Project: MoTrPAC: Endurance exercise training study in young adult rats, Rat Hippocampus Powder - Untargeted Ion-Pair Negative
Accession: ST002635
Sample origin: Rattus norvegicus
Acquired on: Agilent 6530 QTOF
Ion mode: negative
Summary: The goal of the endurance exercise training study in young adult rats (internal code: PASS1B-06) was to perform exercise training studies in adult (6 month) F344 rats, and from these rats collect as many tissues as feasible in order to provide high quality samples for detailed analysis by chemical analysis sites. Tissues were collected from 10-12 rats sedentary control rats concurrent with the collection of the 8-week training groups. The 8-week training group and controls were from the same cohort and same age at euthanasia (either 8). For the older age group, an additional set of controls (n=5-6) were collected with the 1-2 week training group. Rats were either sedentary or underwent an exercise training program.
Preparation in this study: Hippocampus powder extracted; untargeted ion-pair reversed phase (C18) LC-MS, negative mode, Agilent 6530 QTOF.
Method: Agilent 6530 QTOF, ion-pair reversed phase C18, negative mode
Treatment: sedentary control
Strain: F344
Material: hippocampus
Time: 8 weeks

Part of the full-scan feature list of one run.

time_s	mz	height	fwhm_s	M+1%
1030	564.344	3.1e3	6	-
1030	977.912	2.5e3	9	78
1030	572.313	1.4e3	10	-
1030	959.626	1.2e3	15	100
1030	593.552	9.5e2	5	-
1031	391.284	1.9e3	9	-
1031	1096.525	1.5e3	10	-
1032	1105.038	1.7e3	11	114
1032	835.540	1.5e3	18	-
1032	910.645	9.6e2	24	-
1033	446.331	3.4e3	7	40
1033	1159.001	2.5e3	11	85
1034	1075.522	3.7e3	10	30
1034	1095.024	3.4e3	11	147
1034	1137.511	1.5e3	12	110
1034	959.620	1.3e3	17	-
1034	1116.023	1.2e3	9	-
1035	856.565	1.4e3	19	-
1035	863.601	1.3e3	11	-
1035	839.574	1.3e3	15	-
1035	835.648	9.4e2	32	-
1036	409.311	2.5e3	11	40
1036	880.523	1.6e3	13	-
1036	778.583	1.3e3	32	-
1037	494.298	2.4e3	65	-
1037	447.035	1.4e3	12	-
1037	862.571	1.2e3	23	-
1038	472.347	3.8e3	8	39
1038	557.323	1.6e3	12	-
1038	850.570	1.1e3	19	-
1038	898.616	9.6e2	25	-
1039	713.621	1.7e3	9	-
1039	917.555	1.5e3	10	-
1039	773.665	1.0e3	18	-
1040	858.574	1.2e3	12	-
1040	846.779	1.1e3	7	-
1040	814.598	9.8e2	6	-
1041	1076.028	1.9e3	18	62
1041	859.542	1.7e3	16	-
1041	772.667	1.1e3	9	-
1041	963.537	9.7e2	12	-
1041	778.503	9.5e2	13	-
1042	780.516	1.7e3	7	-
1042	934.518	1.3e3	21	-
1043	794.542	4.9e3	28	-
1043	733.549	1.3e3	41	-
1045	839.489	3.5e3	8	57
1045	427.322	2.4e3	9	-
1045	817.578	1.2e3	49	-
1045	881.528	1.2e3	6	-
1045	961.597	1.2e3	11	-
1045	726.628	1.1e3	12	-
1046	794.580	3.8e3	18	-
1046	832.570	1.1e3	11	-
1047	861.625	1.9e3	24	-
1047	748.609	1.2e3	21	-
1047	814.534	1.0e3	18	-
